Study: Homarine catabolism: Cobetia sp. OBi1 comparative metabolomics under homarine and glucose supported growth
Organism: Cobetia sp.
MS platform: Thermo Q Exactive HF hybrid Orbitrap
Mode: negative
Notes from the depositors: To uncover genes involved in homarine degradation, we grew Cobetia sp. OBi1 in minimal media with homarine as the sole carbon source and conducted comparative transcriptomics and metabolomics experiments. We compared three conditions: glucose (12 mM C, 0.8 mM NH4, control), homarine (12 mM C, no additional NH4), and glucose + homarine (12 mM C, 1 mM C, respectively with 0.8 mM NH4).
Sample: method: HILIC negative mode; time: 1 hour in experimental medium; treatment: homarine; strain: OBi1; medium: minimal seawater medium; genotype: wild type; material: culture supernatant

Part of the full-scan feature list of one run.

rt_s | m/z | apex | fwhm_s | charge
5 | 116.928 | 5.0e6 | 3 | -
5 | 96.959 | 7.8e5 | 10 | -
5 | 87.008 | 6.3e5 | 3 | -
5 | 73.028 | 4.8e5 | 3 | -
6 | 61.987 | 2.9e7 | 9 | -
6 | 156.012 | 1.2e7 | 88 | -
6 | 85.999 | 6.1e6 | 7 | -
6 | 106.040 | 5.8e6 | 3 | -
6 | 80.964 | 3.4e6 | 15 | -
6 | 88.039 | 2.2e6 | 3 | -
6 | 109.040 | 2.0e6 | 3 | -
6 | 107.035 | 1.8e6 | 6 | -
6 | 83.024 | 1.6e6 | 3 | -
6 | 184.007 | 1.5e6 | 7 | -
6 | 132.056 | 1.2e6 | 3 | -
6 | 136.051 | 6.5e5 | 4 | -
6 | 122.035 | 6.2e5 | 4 | -
6 | 158.008 | 6.0e5 | 38 | -
6 | 82.029 | 5.9e5 | 5 | -
6 | 65.013 | 5.6e5 | 3 | -
6 | 72.992 | 5.5e5 | 4 | -
6 | 131.036 | 5.3e5 | 4 | -
6 | 92.024 | 5.3e5 | 3 | -
6 | 81.045 | 4.4e5 | 3 | -
6 | 123.056 | 4.3e5 | 3 | -
6 | 98.024 | 4.2e5 | 4 | -
8 | 146.965 | 1.6e6 | 5 | -
9 | 209.949 | 2.0e6 | 5 | -
9 | 73.028 | 5.4e5 | 19 | -
9 | 87.044 | 4.2e5 | 63 | -
12 | 106.040 | 3.6e6 | 4 | -
17 | 106.040 | 7.2e6 | 4 | 1
17 | 83.024 | 2.1e6 | 4 | -
17 | 107.035 | 1.4e6 | 4 | -
17 | 109.040 | 1.2e6 | 4 | -
17 | 82.040 | 1.1e6 | 4 | -
17 | 91.029 | 9.6e5 | 4 | -
17 | 132.056 | 7.1e5 | 4 | -
17 | 145.051 | 6.9e5 | 4 | -
17 | 65.013 | 6.8e5 | 4 | -
17 | 92.024 | 6.5e5 | 4 | -
17 | 68.013 | 5.0e5 | 4 | -
17 | 120.056 | 4.8e5 | 6 | -
19 | 76.969 | 1.1e6 | 13 | -
23 | 214.081 | 4.8e5 | 72 | -
28 | 80.964 | 1.3e6 | 18 | -
29 | 116.928 | 1.5e6 | 54 | -
33 | 106.040 | 2.5e6 | 8 | -
35 | 109.040 | 5.0e5 | 9 | -
38 | 194.906 | 6.1e5 | 71 | -
40 | 95.979 | 6.1e5 | 35 | -
43 | 82.040 | 5.0e5 | 6 | -
45 | 106.040 | 3.3e6 | 6 | 1
45 | 135.944 | 1.3e6 | 24 | -
45 | 83.024 | 1.3e6 | 7 | -
45 | 107.035 | 7.7e5 | 6 | -
45 | 91.029 | 4.2e5 | 6 | -
46 | 80.964 | 1.1e6 | 10 | -
47 | 248.974 | 7.7e6 | 93 | -
51 | 106.040 | 2.3e6 | 4 | -
54 | 106.040 | 3.8e6 | 3 | -
54 | 107.035 | 9.5e5 | 4 | -
65 | 237.125 | 4.4e5 | 82 | -
66 | 80.964 | 1.3e6 | 83 | -
68 | 106.040 | 2.4e6 | 6 | -
68 | 132.056 | 4.2e5 | 5 | -
69 | 116.928 | 9.7e5 | 8 | -
70 | 61.987 | 4.7e6 | 35 | -
72 | 135.944 | 1.3e6 | 9 | -
72 | 95.979 | 6.8e5 | 32 | -
78 | 95.979 | 7.1e5 | 4 | -
79 | 154.947 | 4.5e5 | 58 | -
80 | 411.058 | 4.3e5 | 57 | -
81 | 135.944 | 1.4e6 | 11 | 1
81 | 172.957 | 1.0e6 | 65 | -
81 | 116.928 | 8.5e5 | 24 | -
87 | 393.081 | 4.2e5 | 9 | 1
88 | 281.140 | 4.7e5 | 8 | 1
88 | 168.989 | 4.4e5 | 6 | -
90 | 326.086 | 5.3e6 | 10 | 1
90 | 293.176 | 4.4e5 | 9 | 1
91 | 255.026 | 5.1e5 | 6 | -
92 | 106.040 | 2.5e6 | 7 | -
92 | 274.999 | 1.1e6 | 10 | 1
92 | 109.040 | 5.9e5 | 6 | -
92 | 281.151 | 5.6e5 | 8 | 1
94 | 237.129 | 7.6e5 | 7 | 1
94 | 210.023 | 7.4e5 | 5 | -
95 | 269.083 | 5.5e5 | 11 | -
96 | 253.087 | 5.6e6 | 6 | 1
96 | 329.086 | 5.0e5 | 6 | -
97 | 298.055 | 2.7e7 | 7 | 1
97 | 106.040 | 2.9e6 | 4 | -
97 | 193.050 | 6.1e5 | 7 | -
97 | 303.034 | 4.5e5 | 8 | -
97 | 251.108 | 4.5e5 | 8 | -
97 | 107.035 | 4.4e5 | 7 | -
98 | 212.075 | 2.7e8 | 15 | 1
98 | 157.123 | 3.1e6 | 7 | 1
98 | 194.082 | 1.9e6 | 9 | 1
98 | 229.018 | 4.7e5 | 11 | -
99 | 227.038 | 1.6e7 | 6 | 1
99 | 267.067 | 1.5e6 | 6 | 1
99 | 221.082 | 1.0e6 | 7 | -
99 | 141.000 | 6.2e5 | 16 | -
99 | 177.092 | 5.1e5 | 9 | -
100 | 76.969 | 1.9e6 | 81 | -
100 | 226.054 | 1.2e6 | 12 | -
100 | 284.268 | 4.9e5 | 49 | -
100 | 173.118 | 4.6e5 | 9 | -
101 | 213.023 | 7.8e6 | 7 | 1
101 | 253.051 | 2.0e6 | 6 | 1
101 | 61.996 | 1.0e6 | 252 | -
101 | 209.097 | 9.5e5 | 10 | -
102 | 210.041 | 9.3e6 | 6 | 1
102 | 143.107 | 8.6e6 | 6 | 1
102 | 262.055 | 1.0e6 | 6 | 1
102 | 157.015 | 7.1e5 | 125 | -
103 | 228.070 | 1.2e6 | 11 | 1
103 | 121.029 | 5.2e5 | 8 | -
104 | 179.035 | 6.1e5 | 7 | -
105 | 241.018 | 4.8e6 | 6 | 1
106 | 215.002 | 4.4e6 | 7 | 1
106 | 83.024 | 1.1e6 | 10 | -
107 | 207.082 | 1.2e6 | 6 | 1
109 | 181.991 | 1.7e7 | 7 | 1
109 | 225.056 | 2.0e6 | 10 | 1
109 | 225.023 | 9.3e5 | 7 | -
110 | 129.091 | 9.6e6 | 7 | 1
110 | 232.968 | 1.1e6 | 7 | -
110 | 182.155 | 6.7e5 | 13 | 1
111 | 61.987 | 4.0e6 | 29 | -
112 | 207.012 | 2.9e6 | 6 | 1
112 | 227.002 | 1.8e6 | 10 | 1
112 | 200.986 | 1.2e6 | 8 | -
112 | 112.985 | 4.8e5 | 6 | -
113 | 183.012 | 5.4e5 | 8 | -
114 | 230.013 | 6.0e5 | 6 | -
115 | 243.034 | 2.0e6 | 7 | 1
115 | 184.991 | 1.1e6 | 6 | -
116 | 139.022 | 9.5e5 | 7 | -
116 | 171.102 | 6.4e5 | 14 | -
117 | 76.969 | 2.0e6 | 22 | -
117 | 300.182 | 5.1e5 | 10 | -
118 | 311.170 | 7.9e5 | 329 | -
118 | 149.076 | 4.7e5 | 4 | -
119 | 199.007 | 3.6e8 | 6 | 1
119 | 62.996 | 8.1e6 | 282 | -
119 | 215.002 | 5.9e6 | 7 | 1
119 | 399.022 | 3.3e6 | 5 | 1
119 | 255.233 | 3.0e6 | 320 | -
119 | 165.055 | 1.5e6 | 6 | -
119 | 135.044 | 1.2e6 | 8 | -
119 | 155.988 | 9.5e5 | 6 | -
119 | 457.076 | 8.3e5 | 8 | 1
119 | 148.070 | 7.5e5 | 7 | -
119 | 93.034 | 5.5e5 | 9 | -
119 | 199.732 | 4.4e5 | 4 | -
119 | 421.004 | 4.3e5 | 8 | -
119 | 198.286 | 4.1e5 | 5 | -
120 | 479.007 | 2.8e6 | 10 | 1
120 | 283.265 | 1.9e6 | 315 | -
120 | 298.933 | 6.5e5 | 7 | -
120 | 214.081 | 5.1e5 | 31 | -
120 | 79.956 | 4.8e5 | 6 | -
120 | 137.024 | 4.2e5 | 7 | -
121 | 61.995 | 1.1e7 | 280 | -
121 | 237.077 | 7.1e5 | 7 | -
121 | 435.018 | 6.6e5 | 10 | 1
122 | 115.076 | 7.6e7 | 5 | 1
122 | 183.102 | 6.6e5 | 6 | -
122 | 180.033 | 6.0e5 | 6 | -
122 | 149.076 | 4.9e5 | 5 | -
122 | 135.944 | 1.4e6 | 58 | -
123 | 239.002 | 1.5e6 | 6 | -
123 | 171.012 | 5.0e5 | 6 | -
123 | 256.237 | 4.9e5 | 288 | -
123 | 215.997 | 4.2e5 | 7 | -
124 | 213.074 | 5.0e5 | 15 | -
125 | 304.066 | 7.3e5 | 8 | -
125 | 385.007 | 4.1e5 | 6 | -
126 | 226.011 | 1.0e6 | 7 | -
126 | 370.991 | 7.3e5 | 5 | -
127 | 184.991 | 1.1e8 | 8 | 1
127 | 106.040 | 2.0e6 | 5 | 1
127 | 185.991 | 7.0e5 | 7 | -
127 | 96.976 | 6.7e5 | 147 | -
129 | 213.023 | 2.9e6 | 5 | 1
130 | 95.979 | 8.5e5 | 55 | -
131 | 173.118 | 6.3e5 | 6 | -
132 | 137.076 | 9.6e5 | 3 | 1
132 | 169.086 | 6.4e5 | 5 | -
132 | 188.035 | 4.8e5 | 14 | -
133 | 91.021 | 2.5e6 | 5 | -
133 | 256.029 | 1.2e6 | 5 | -
133 | 237.125 | 7.1e5 | 6 | -
133 | 185.082 | 6.7e5 | 5 | 1
133 | 167.087 | 6.2e5 | 5 | -
133 | 101.060 | 1.1e7 | 4 | 1
133 | 159.102 | 1.0e6 | 4 | -
